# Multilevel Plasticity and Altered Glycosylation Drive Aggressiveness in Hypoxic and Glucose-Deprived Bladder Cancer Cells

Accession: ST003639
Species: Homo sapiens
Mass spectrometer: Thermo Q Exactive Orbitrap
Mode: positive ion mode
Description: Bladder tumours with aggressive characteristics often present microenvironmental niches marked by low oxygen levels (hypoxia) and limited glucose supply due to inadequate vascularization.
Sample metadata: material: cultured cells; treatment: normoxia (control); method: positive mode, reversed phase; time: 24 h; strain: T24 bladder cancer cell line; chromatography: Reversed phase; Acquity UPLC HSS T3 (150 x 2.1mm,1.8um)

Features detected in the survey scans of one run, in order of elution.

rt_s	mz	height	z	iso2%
528	378.0865	2.8e5	-	-
528	290.1435	2.7e5	-	-
528	134.0601	2.4e5	-	-
528	209.0883	2.4e5	-	-
528	347.1338	2.1e5	-	-
528	504.4560	1.8e5	-	-
528	147.5402	1.5e5	-	-
528	192.0942	1.4e5	-	-
528	419.1130	9.5e4	-	-
528	352.2478	9.2e4	-	-
528	516.4559	8.9e4	-	-
528	431.0982	6.9e4	-	-
528	161.1073	6.9e4	-	-
529	482.3235	2.2e5	-	-
529	207.5708	1.3e5	-	-
529	388.1599	1.1e5	-	-
529	453.4282	9.8e4	-	-
529	477.4286	5.9e4	-	-
529	412.3934	5.4e4	-	-
531	273.1845	2.8e5	-	-
531	324.2166	1.2e5	-	-
531	240.1804	8.4e4	-	-
531	143.1260	7.0e4	-	-
531	794.6011	6.7e4	-	-
531	207.1743	4.6e4	-	-
532	154.0048	7.7e4	-	-
532	255.9439	6.0e4	-	-
532	204.1383	5.3e4	-	-
533	228.2319	2.1e5	-	-
533	724.5255	6.0e4	-	-
533	153.0326	5.7e4	-	-
534	81.0177	7.2e4	-	-
534	297.2419	7.1e4	-	-
534	537.1655	6.4e4	-	-
534	110.0204	5.6e4	-	-
534	135.0441	4.9e4	-	-
536	524.3707	1.4e5	-	-
536	137.0960	6.2e4	-	-
536	156.1383	5.8e4	-	-
537	385.7536	7.3e4	-	-
537	255.2317	7.1e4	-	-
537	172.1525	6.1e4	-	-
537	140.9957	5.6e4	-	-
537	514.4826	5.5e4	-	-
537	227.2004	4.9e4	-	-
537	176.1351	4.2e4	-	-
537	138.0913	4.1e4	-	-
539	324.2530	2.7e5	-	-
539	307.2264	2.2e5	-	-
539	136.0172	1.0e5	-	-
539	128.1435	4.8e4	-	-
539	214.1260	4.7e4	-	-
539	189.1102	3.9e4	-	-
540	283.2241	2.6e5	-	-
540	238.9430	5.9e4	-	-
540	164.1263	5.7e4	-	-
540	413.2660	4.6e4	-	-
540	410.3779	4.4e4	-	-
540	185.1536	4.1e4	-	-
541	278.2689	2.2e5	-	-
541	179.1066	7.3e4	-	-
541	327.2505	6.9e4	-	-
543	107.0707	1.2e5	-	-
543	89.0603	6.6e4	-	-
543	165.0911	5.6e4	-	-
544	273.2058	1.9e5	-	-
544	336.3106	1.1e5	-	-
544	172.1332	9.9e4	-	-
544	129.1104	5.5e4	-	-
544	562.5349	5.0e4	-	-
544	164.1070	5.0e4	-	-
544	468.3893	4.3e4	-	-
544	207.1744	4.2e4	-	-
545	228.2321	2.4e5	-	-
545	279.2314	5.7e4	-	-
545	170.1538	5.1e4	-	-
545	275.2581	4.7e4	-	-
545	319.2841	4.5e4	-	-
547	424.3632	5.4e4	-	-
548	436.3546	1.4e5	-	-
548	216.1747	5.8e4	-	-
548	123.0555	5.2e4	-	-
548	380.3374	4.9e4	-	-
549	378.2663	1.8e5	-	-
549	439.4126	4.8e4	-	-
549	154.1225	4.6e4	-	-
549	211.1328	4.4e4	-	-
551	136.0162	1.4e5	-	-
551	138.0912	5.7e4	-	-
551	124.0759	4.0e4	-	-
552	370.2949	1.1e5	-	-
552	181.1221	5.9e4	-	-
552	235.1693	4.7e4	-	-
552	137.0709	3.8e4	-	-
553	172.1331	3.0e5	-	-
553	326.2685	1.3e5	-	-
553	299.2578	1.1e5	-	-
553	170.1175	1.0e5	-	-
553	369.1247	7.7e4	-	-
553	126.0915	6.4e4	-	-
553	117.0912	4.4e4	-	-
555	205.1950	1.2e5	-	-
555	159.1573	4.5e4	-	-
555	514.4409	4.4e4	-	-
555	195.1379	3.5e4	-	-
558	502.4404	8.6e4	-	-
558	157.0834	7.1e4	-	-
558	186.2217	4.7e4	-	-
558	168.1383	3.5e4	-	-
559	135.9794	9.9e4	-	-
559	185.1148	4.3e4	-	-
559	279.2315	4.0e4	-	-
559	139.0752	3.9e4	-	-
560	466.4406	2.7e5	-	-
560	478.4406	2.2e5	-	-
560	444.4564	1.4e5	-	-
560	291.2314	1.3e5	-	-
560	120.0891	4.6e4	-	-
560	750.5408	4.3e4	-	-
562	494.4718	2.5e5	-	-
562	492.4562	2.2e5	-	-
562	149.0183	7.1e4	-	-
562	446.3777	4.6e4	-	-
563	173.0785	2.6e5	-	-
563	305.2472	6.3e4	-	-
563	610.1828	5.7e4	-	-
563	500.4248	4.4e4	-	-
564	468.4564	2.5e5	-	-
564	430.4406	1.4e5	-	-
564	336.3257	8.6e4	-	-
564	457.4595	7.9e4	-	-
564	105.0703	5.5e4	-	-
567	480.4563	2.5e5	-	-
567	177.1023	5.7e4	-	-
567	139.0206	4.8e4	-	-
567	511.3966	4.7e4	-	-
567	181.1223	4.5e4	-	-
567	306.2425	4.4e4	-	-
568	495.4755	9.2e4	-	-
568	783.5693	9.0e4	-	-
570	172.1155	2.1e5	-	-
570	383.0702	1.2e5	-	-
570	550.3866	1.1e5	-	-
570	116.0531	8.8e4	-	-
570	84.5089	5.3e4	-	-
570	117.0913	4.1e4	-	-
570	211.1692	4.1e4	-	-
571	425.2142	1.7e5	-	-
571	527.4837	3.6e4	-	-
573	293.2472	2.7e5	-	-
573	496.4874	2.2e5	-	-
573	520.4873	2.0e5	-	-
573	532.4872	1.4e5	-	-
573	570.4568	1.1e5	-	-
573	469.4599	1.0e5	-	-
573	544.4872	7.1e4	-	-
573	658.5082	5.2e4	-	-
573	439.4127	4.9e4	-	-
573	281.2472	4.2e4	-	-
573	90.0749	4.1e4	-	-
574	488.4246	9.3e4	-	-
574	471.4752	6.2e4	-	-
575	523.2453	2.3e5	-	-
575	409.3785	2.0e5	-	-
575	289.2370	1.3e5	-	-
575	149.0960	7.7e4	-	-
575	154.1226	4.0e4	-	-
577	614.4812	7.5e4	-	-
577	113.0964	4.3e4	-	-
577	185.1144	4.1e4	-	-
578	508.4874	2.3e5	-	-
578	526.4317	1.5e5	-	-
578	785.5858	1.2e5	-	-
578	497.4909	8.7e4	-	-
578	754.5335	7.5e4	-	-
578	109.0652	5.1e4	-	-
578	128.1435	4.2e4	-	-
578	149.1325	4.2e4	-	-
579	522.5031	2.4e5	-	-
579	482.4050	2.1e5	1	-
579	438.3787	2.0e5	-	-
579	468.3894	1.5e5	-	-
579	289.2735	8.0e4	-	-
581	454.4405	2.5e5	-	-
581	199.1693	2.2e5	-	-
581	424.3629	2.1e5	-	-
581	111.1172	1.5e5	-	-
581	287.2214	7.5e4	-	-
581	306.2999	5.3e4	-	-
581	193.1587	4.8e4	-	-
582	336.3105	2.8e5	-	-
582	292.2844	2.5e5	-	-
582	380.3370	2.0e5	-	-
582	319.2840	2.0e5	-	-
582	297.2400	1.6e5	-	-
582	107.0707	9.0e4	-	-
582	363.3101	8.0e4	-	-
583	811.6012	1.8e5	-	-
583	350.3262	1.1e5	-	-
583	499.5062	6.9e4	-	-
585	394.3531	1.6e5	-	-
585	509.4914	9.6e4	-	-
585	835.6014	6.1e4	-	-
585	533.4920	5.3e4	-	-
585	523.3966	3.8e4	-	-
586	470.4723	1.3e5	-	-
586	521.4915	7.5e4	-	-
586	184.0732	7.2e4	-	-
586	507.4754	7.0e4	-	-
586	763.5920	5.5e4	-	-
588	782.5660	2.0e5	-	-
588	808.5818	1.7e5	1	-
588	548.5191	1.3e5	-	-
588	479.4442	8.8e4	-	-
588	716.5567	8.0e4	-	-
588	731.6042	7.7e4	-	-
588	216.1746	4.3e4	-	-
589	515.3513	1.1e5	-	-
590	443.4439	7.5e4	-	-
590	285.2421	6.8e4	-	-
590	149.0296	4.3e4	-	-
592	226.1800	1.5e5	-	-
592	136.0171	7.5e4	-	-
593	363.1717	3.1e5	-	-
593	484.4878	1.3e5	-	-
593	138.0913	4.1e4	-	-
594	508.3761	2.9e5	1	-
594	510.5033	2.2e5	-	-
594	536.5191	1.5e5	-	-
594	720.5515	9.5e4	-	-
594	374.3028	8.3e4	-	-
594	708.5422	6.0e4	-	-
594	204.1384	4.0e4	-	-
596	482.4720	2.1e5	1	-
596	431.4439	5.1e4	-	-
597	273.1670	1.4e5	-	-
597	215.1252	1.4e5	-	-
597	198.1489	1.0e5	-	-
597	562.5353	6.2e4	-	-
597	176.1350	5.0e4	-	-
597	439.4127	4.7e4	-	-
598	546.5029	1.3e5	-	-
598	326.3050	1.2e5	-	-
598	511.5062	8.9e4	-	-
598	510.3930	7.6e4	-	-
598	744.5881	6.8e4	-	-
598	813.6156	4.3e4	-	-
600	784.5823	2.3e5	-	-
600	534.5031	1.7e5	1	-
600	768.5869	1.6e5	1	28
600	498.5033	1.4e5	-	-
600	718.5723	1.1e5	1	-
600	481.4598	9.6e4	-	-
600	538.5353	7.0e4	-	-
600	81.3944	5.2e4	-	-
600	220.1822	4.8e4	-	-
600	157.1047	4.1e4	-	-
601	834.5977	1.2e5	-	-
601	794.6024	9.7e4	1	-
601	244.1906	8.4e4	-	-
601	283.2630	8.1e4	-	-
601	84.5090	7.0e4	-	-
601	209.1536	6.4e4	-	-
601	658.5083	5.3e4	-	-
601	721.5555	4.9e4	-	-
603	746.5670	2.8e5	1	-
603	506.4718	2.1e5	-	-
603	792.5864	8.2e4	1	-
603	550.5354	7.8e4	-	-
603	773.5856	6.1e4	-	-
603	836.6114	6.1e4	-	-
603	214.1260	5.2e4	-	-
603	767.5743	5.1e4	-	-
603	485.4352	4.2e4	-	-
604	392.2876	6.4e4	-	-
605	545.4385	4.7e4	-	-
607	216.1594	1.4e5	-	-
607	188.1433	5.9e4	-	-
607	170.1539	5.4e4	-	-
607	229.1407	5.2e4	-	-
608	181.1222	6.7e4	-	-
608	160.0790	5.3e4	-	-
608	183.1380	5.0e4	-	-
608	504.4850	4.4e4	-	-
609	724.5254	4.6e4	-	-
611	307.2627	4.5e4	-	-
612	458.4723	5.3e4	-	-
613	456.4562	2.1e5	-	-
613	812.6120	9.8e4	-	-
613	560.5190	8.1e4	-	-
613	352.3207	7.9e4	-	-
613	558.5025	6.6e4	-	-
613	721.5555	4.5e4	-	-
613	513.5221	4.5e4	-	-
615	788.6048	1.3e5	-	-
615	519.4753	5.6e4	-	-
616	467.4442	9.8e4	-	-
616	547.5073	6.9e4	-	-
618	136.0161	2.4e5	-	-
618	135.9803	1.9e5	-	-
618	306.2425	6.4e4	-	-
618	449.3971	4.8e4	-	-
620	289.2735	7.4e4	-	-
620	456.4321	4.3e4	-	-
622	176.1350	4.2e4	-	-
623	136.0162	3.0e5	-	-
623	452.4247	2.4e5	-	-
623	490.4406	1.5e5	-	-
623	333.2996	1.0e5	-	-
623	537.5221	7.6e4	-	-
623	551.4679	7.2e4	-	-
623	112.0509	4.8e4	-	-
623	123.0554	4.6e4	-	-
623	183.0126	4.4e4	-	-
624	440.4247	2.1e5	-	-
624	464.4248	2.0e5	-	-
624	136.0379	1.3e5	-	-
624	311.2577	1.0e5	-	-
624	512.5195	9.1e4	-	-
624	354.3362	6.8e4	-	-
624	505.4588	6.2e4	-	-
624	486.4091	5.8e4	-	-
624	431.4437	5.6e4	-	-
624	565.4829	5.6e4	-	-
624	519.4740	5.3e4	-	-
624	543.4993	4.3e4	-	-
626	442.4406	1.9e5	-	-
626	524.5193	1.4e5	-	-
626	455.4440	9.0e4	-	-
627	271.1877	1.7e5	-	-
627	563.4673	5.8e4	-	-
627	494.4935	4.8e4	-	-
628	555.4987	6.2e4	-	-
628	297.2786	5.1e4	-	-
630	664.3942	1.3e5	-	-
630	545.4380	6.6e4	-	-
631	245.1358	9.7e4	-	-
631	549.5226	6.7e4	-	-
631	86.0970	5.8e4	-	-
631	527.4674	5.2e4	-	-
632	259.1902	1.3e5	-	-
634	136.0163	2.8e5	-	-
634	403.3051	2.2e5	-	-
634	620.3663	8.3e4	-	-
635	425.2869	2.1e5	-	-
635	109.0845	6.5e4	-	-
635	534.5242	5.0e4	-	-
635	1047.8937	4.7e4	-	-
635	175.0814	4.3e4	-	-
637	426.4090	1.2e5	-	-
637	491.4439	6.1e4	-	-
637	439.4128	5.6e4	-	-
637	101.0714	5.4e4	-	-
638	336.3257	1.7e5	-	-
638	487.3963	1.1e5	-	-
638	559.4892	5.8e4	-	-
639	284.2945	1.8e5	-	-
639	505.4253	6.1e4	-	-
641	91.0548	4.0e4	-	-
642	507.4412	8.5e4	-	-
643	474.4090	1.1e5	-	-
643	478.4165	1.1e5	-	-
643	412.3934	8.5e4	-	-
643	183.0126	7.5e4	-	-
643	575.4853	6.0e4	-	-
643	1007.8612	5.8e4	-	-
643	423.3811	5.6e4	-	-
643	417.4280	5.1e4	-	-
645	170.0964	1.7e5	-	-
645	462.4089	1.5e5	-	-
645	448.3935	1.3e5	-	-
645	432.3629	1.1e5	-	-
645	444.3623	9.5e4	-	-
645	398.3779	6.6e4	-	-
645	180.0639	5.3e4	-	-
646	137.0209	3.1e5	-	-
646	211.1691	2.6e5	-	-
646	408.3080	2.4e5	-	-
646	163.1481	2.2e5	-	-
646	436.3935	1.4e5	-	-
646	214.1800	1.3e5	-	-
646	402.4091	1.3e5	-	-
646	107.0859	1.0e5	-	-
646	170.1538	9.7e4	-	-
646	149.1325	9.3e4	-	-
646	133.1013	8.2e4	-	-
646	126.0914	6.6e4	-	-
646	156.1383	6.0e4	-	-
646	416.3309	5.6e4	-	-
647	123.0918	1.6e5	-	-
647	416.4248	1.5e5	-	-
647	476.4247	1.4e5	-	-
647	414.4091	1.3e5	-	-
647	523.3967	1.2e5	-	-
647	406.3465	1.2e5	-	-
647	458.3778	8.7e4	-	-
647	612.1616	8.4e4	-	-
647	834.5978	6.9e4	-	-
647	85.0766	6.1e4	-	-
647	135.1171	6.1e4	-	-
